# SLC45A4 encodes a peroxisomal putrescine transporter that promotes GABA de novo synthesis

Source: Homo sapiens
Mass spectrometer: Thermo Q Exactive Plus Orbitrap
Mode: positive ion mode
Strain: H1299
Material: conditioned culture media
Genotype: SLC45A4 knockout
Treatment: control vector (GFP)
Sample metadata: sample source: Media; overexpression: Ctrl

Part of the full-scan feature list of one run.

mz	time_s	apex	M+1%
205.033	525	5.7e4	-
240.028	525	4.9e4	-
291.950	526	1.2e5	-
217.106	526	1.1e5	-
166.052	526	4.7e4	-
171.077	526	6.4e4	-
252.171	526	5.6e4	-
313.932	527	1.3e5	-
365.106	527	4.8e4	-
140.057	527	4.5e4	-
153.077	528	4.8e4	-
196.155	529	4.4e4	-
111.067	529	6.6e4	-
158.067	529	4.8e4	-
114.103	531	2.8e5	-
241.050	531	2.1e5	-
225.073	531	7.2e4	-
239.978	531	5.2e4	-
102.067	534	2.8e5	-
265.177	535	1.4e5	-
178.009	535	1.6e5	-
200.023	536	2.5e5	-
217.107	536	9.7e4	-
116.090	540	5.3e4	-
119.086	541	4.9e4	-
199.039	542	4.4e4	-
355.012	543	6.1e4	-
93.022	543	4.7e4	-
280.954	546	9.5e4	-
222.005	547	1.6e5	-
186.953	550	4.4e4	-
262.982	552	9.0e4	-
186.996	553	7.2e4	-
241.148	553	4.4e4	-
267.144	553	5.2e4	-
119.086	553	4.7e4	-
180.979	553	5.2e4	-
481.317	553	4.6e4	-
189.074	560	1.7e5	-
144.928	560	6.3e4	-
178.023	562	7.4e4	-
85.040	562	4.8e4	-
197.090	562	7.2e4	-
342.177	562	4.6e4	-
114.067	562	4.5e4	-
87.067	563	6.2e4	-
146.093	563	5.5e4	-
399.178	563	5.3e4	-
199.999	563	1.0e5	-
123.085	565	4.8e4	-
133.097	565	7.5e4	-
182.068	565	1.3e5	-
271.079	566	4.6e4	-
157.080	566	5.9e4	-
108.056	568	7.8e4	-
298.150	568	6.3e4	-
256.155	568	6.0e4	-
393.298	568	6.6e4	-
139.087	568	4.9e4	-
284.134	568	4.9e4	-
215.053	568	4.7e4	-
385.210	568	4.6e4	-
208.118	568	4.5e4	-
327.142	568	1.3e5	-
338.108	568	5.3e4	-
226.034	569	6.7e4	-
201.037	570	4.6e4	-
294.155	570	2.1e5	-
406.280	570	1.7e5	22
264.846	570	1.1e5	-
245.063	570	5.6e4	-
298.053	570	5.0e4	-
384.795	570	4.9e4	-
287.110	570	4.8e4	-
262.165	570	4.7e4	-
196.097	571	6.8e4	-
179.118	571	5.8e4	-
210.098	571	5.0e4	-
380.255	571	4.8e4	-
388.342	571	9.3e4	-
264.884	572	5.7e4	-
160.097	572	5.2e4	-
220.916	572	4.5e4	-
185.081	572	5.1e4	-
250.058	572	1.0e5	-
237.159	572	7.9e4	-
276.196	572	6.9e4	-
224.128	573	2.0e5	-
200.128	573	1.8e5	-
158.913	573	1.4e5	-
278.862	573	1.2e5	-
294.207	573	1.1e5	-
260.002	573	5.8e4	-
203.092	573	4.7e4	-
235.951	573	4.6e4	-
377.882	573	4.6e4	-
183.052	573	1.5e5	-
371.316	573	1.2e5	-
382.838	573	1.2e5	-
240.906	573	9.4e4	-
419.316	573	8.3e4	-
240.108	573	6.5e4	-
101.060	573	5.2e4	-
264.144	573	4.8e4	-
185.019	573	4.7e4	-
112.076	573	4.5e4	-
139.062	574	9.1e4	-
252.977	574	1.5e5	-
184.036	574	1.4e5	-
399.250	574	9.3e4	-
133.028	574	9.0e4	-
437.815	574	8.6e4	-
277.974	574	6.5e4	-
167.118	574	5.7e4	-
227.176	574	5.0e4	-
154.123	574	4.7e4	-
244.227	574	4.6e4	-
372.927	574	4.6e4	-
404.250	574	4.5e4	-
137.983	574	2.4e5	-
138.030	574	7.4e4	-
432.860	574	7.1e4	-
144.935	574	6.0e4	-
302.269	574	5.0e4	-
442.770	574	4.9e4	-
158.056	575	6.8e4	-
157.050	575	5.8e4	-
131.057	575	4.8e4	-
167.107	575	4.5e4	-
206.139	576	1.3e5	-
140.046	576	1.1e5	-
141.066	576	5.9e4	-
181.134	576	5.3e4	-
481.317	576	5.1e4	-
153.103	576	5.1e4	-
183.077	576	4.6e4	-
126.067	577	6.9e4	-
128.071	577	5.9e4	-
188.092	577	5.2e4	-
240.131	577	4.9e4	-
213.160	577	4.7e4	-
384.795	577	4.7e4	-
125.071	577	1.7e5	-
198.113	577	5.7e4	-
388.212	577	4.7e4	-
272.259	577	4.5e4	-
150.076	577	4.4e4	-
442.148	577	7.0e4	-
210.113	577	5.9e4	-
99.045	577	5.5e4	-
198.185	577	5.2e4	-
143.082	577	4.5e4	-
164.921	578	2.4e5	-
222.062	578	1.1e5	-
284.870	578	8.4e4	-
160.062	578	6.7e4	-
284.186	578	6.3e4	-
164.079	578	6.2e4	-
256.264	578	5.2e4	-
228.123	578	4.8e4	-
224.150	578	4.8e4	-
184.097	578	4.7e4	-
153.077	578	4.6e4	-
117.103	578	2.2e5	-
276.119	578	1.6e5	-
392.265	578	9.0e4	-
206.067	578	7.2e4	-
132.066	578	6.7e4	-
206.103	578	5.3e4	-
584.357	579	5.0e4	-
249.073	579	1.3e5	-
195.114	579	1.2e5	-
287.110	579	4.7e4	-
132.077	580	7.0e4	-
194.154	580	6.4e4	-
201.037	580	5.6e4	-
222.149	580	4.7e4	-
129.077	581	1.3e5	-
175.108	581	5.0e4	-
185.165	581	4.8e4	-
200.201	581	4.6e4	-
481.318	581	4.5e4	-
203.068	581	2.2e5	-
361.185	582	1.3e5	-
118.066	583	6.6e4	-
279.914	583	4.5e4	-
297.218	584	1.3e5	-
164.092	584	4.9e4	-
113.054	584	4.7e4	-
243.065	585	5.7e4	-
338.108	585	5.7e4	-
197.128	585	4.8e4	-
203.151	585	7.6e4	-
271.079	585	6.1e4	-
350.327	585	4.8e4	-
270.279	585	4.6e4	-
278.212	585	5.2e4	-
274.960	586	5.1e4	-
230.079	587	2.6e5	-
205.143	588	4.4e4	-
261.110	589	2.8e5	15
384.208	589	2.7e5	-
337.105	589	2.5e5	-
172.058	589	7.1e4	-
385.210	592	4.7e4	-
170.137	593	7.1e4	-
151.087	593	4.5e4	-
365.136	595	2.5e5	-
203.934	595	1.0e5	-
199.999	595	4.6e4	-
239.089	596	9.3e4	-
393.298	596	6.3e4	-
584.357	596	4.6e4	-
244.094	597	1.9e5	-
233.079	598	1.0e5	-
299.110	599	1.5e5	-
259.105	600	4.6e4	-
157.080	600	5.1e4	-
269.016	602	1.3e5	-
232.023	603	7.3e4	-
296.101	603	5.6e4	-
263.013	605	1.9e5	-
243.027	606	6.1e4	-
284.996	606	5.7e4	-
366.140	607	6.5e4	-
287.100	607	5.3e4	-
309.218	607	5.0e4	-
195.155	610	1.0e5	-
105.043	612	6.2e4	-
372.260	615	4.4e4	-
481.317	618	4.9e4	-
215.125	619	9.0e4	-
186.953	622	5.4e4	-
200.968	622	6.1e4	-
264.061	626	8.5e4	-
233.005	626	4.6e4	-
224.165	626	4.8e4	-
173.079	628	2.0e5	-
254.005	628	1.6e5	-
230.989	628	1.1e5	-
249.050	629	1.5e5	-
134.967	629	1.1e5	-
139.087	631	4.7e4	-
197.968	635	4.4e4	-
564.360	640	4.7e4	-
177.039	640	4.6e4	-
650.396	640	4.6e4	-
322.213	640	4.6e4	-
84.056	642	7.2e4	-
301.089	643	6.0e4	-
372.260	644	4.7e4	-
611.944	645	5.0e4	-
503.330	645	4.6e4	-
394.353	645	4.5e4	-
343.039	645	1.1e5	-
133.099	646	1.4e5	-
540.331	646	5.7e4	-
183.144	647	1.5e5	-
181.060	647	9.5e4	-
164.113	648	1.1e5	-
361.271	648	8.2e4	-
264.145	648	4.8e4	-
628.383	648	4.7e4	-
303.047	648	2.4e5	-
420.280	648	8.9e4	-
383.253	648	5.5e4	-
724.470	648	4.5e4	-
129.114	649	7.6e4	-
202.118	649	5.3e4	-
89.090	649	6.4e4	-
225.103	649	2.4e5	-
395.239	650	4.7e4	-
133.099	650	1.8e5	-
210.113	650	5.0e4	-
131.101	650	4.5e4	-
185.111	650	4.6e4	-
87.067	651	5.5e4	-
650.396	651	4.8e4	-
119.086	651	5.5e4	-
128.071	651	4.8e4	-
176.117	651	5.9e4	-
278.212	651	4.9e4	-
112.113	651	4.8e4	-
248.170	651	4.5e4	-
146.165	652	1.3e5	-
399.178	652	8.2e4	-
460.276	652	5.2e4	-
133.099	652	1.9e5	-
112.087	652	1.1e5	-
157.170	652	4.5e4	-
134.111	653	2.6e5	-
197.101	653	1.3e5	-
259.116	653	6.1e4	-
392.265	653	5.1e4	-
350.327	653	4.5e4	-
133.112	653	4.8e4	-
153.125	653	1.7e5	-
241.148	653	4.6e4	-
372.260	653	4.6e4	-
179.124	654	1.9e5	-
150.125	654	1.7e5	-
131.112	654	1.1e5	-
136.112	654	1.0e5	-
181.063	654	9.6e4	-
244.264	654	5.4e4	-
370.244	654	5.1e4	-
438.380	654	4.8e4	-
287.100	654	4.4e4	-
120.096	654	4.9e4	-
148.110	654	4.4e4	-
177.108	655	6.8e4	-
208.118	656	4.7e4	-
180.108	656	1.1e5	-
219.095	656	6.1e4	-
584.357	656	5.7e4	-
209.139	656	5.1e4	-
380.255	656	4.5e4	-
207.159	657	5.7e4	-
335.182	657	7.3e4	-
401.208	658	1.5e5	-
146.092	659	7.8e4	-
133.099	659	2.0e5	-
181.061	661	6.9e4	-
133.099	662	1.7e5	-
196.098	662	5.1e4	-
259.105	662	4.5e4	-
115.123	663	5.1e4	-
301.098	664	7.0e4	-
143.082	664	5.2e4	-
213.160	665	4.5e4	-
205.033	667	4.5e4	-
192.139	667	4.6e4	-
199.999	668	4.5e4	-
350.327	669	4.6e4	-
584.357	671	4.7e4	-
138.129	672	1.9e5	-
121.125	673	1.8e5	-
120.104	673	7.6e4	-
121.102	674	8.0e4	-
84.045	675	4.5e4	-
140.141	676	7.2e4	-
76.104	676	6.0e4	-
650.396	677	4.5e4	-
140.138	678	8.9e4	-
650.396	688	4.6e4	-
213.160	689	4.5e4	-
153.103	689	4.4e4	-
197.128	690	4.5e4	-
198.113	690	4.4e4	-
179.118	692	4.8e4	-
148.116	692	1.1e5	-
188.092	694	4.7e4	-
91.114	695	4.6e4	-
169.095	697	6.3e4	-
178.134	697	4.5e4	-
159.113	698	4.4e4	-
191.077	699	6.5e4	-
99.092	701	8.1e4	-
102.092	704	2.3e5	-
247.034	709	8.8e4	-
99.045	711	4.4e4	-
287.100	713	4.7e4	-
259.105	714	4.5e4	-
392.265	716	4.4e4	-
584.357	719	5.1e4	-
253.045	723	5.4e4	-
278.212	724	4.6e4	-
337.899	725	7.5e4	-
197.968	730	4.9e4	-
182.978	738	2.0e5	-
107.967	738	6.3e4	-
584.357	746	5.5e4	-
540.331	746	4.9e4	-
264.145	747	4.5e4	-
650.396	747	5.5e4	-
230.917	750	4.7e4	-
503.330	754	4.5e4	-
628.383	754	4.7e4	-
433.284	754	4.5e4	-
429.276	757	4.9e4	-
226.165	757	4.4e4	-
182.032	758	4.6e4	-
248.170	760	4.7e4	-
433.284	761	4.7e4	-
205.143	761	4.7e4	-
446.260	761	4.7e4	-
205.033	761	4.5e4	-
185.165	762	4.6e4	-
157.975	762	5.5e4	-
176.997	763	5.9e4	-
564.360	763	5.0e4	-
208.118	765	4.6e4	-
176.140	766	2.8e5	-
143.118	766	7.1e4	-
233.100	768	9.4e4	-
177.039	768	5.9e4	-
119.086	768	5.6e4	-
252.171	768	6.0e4	-
503.330	768	4.8e4	-
156.949	770	6.6e4	-
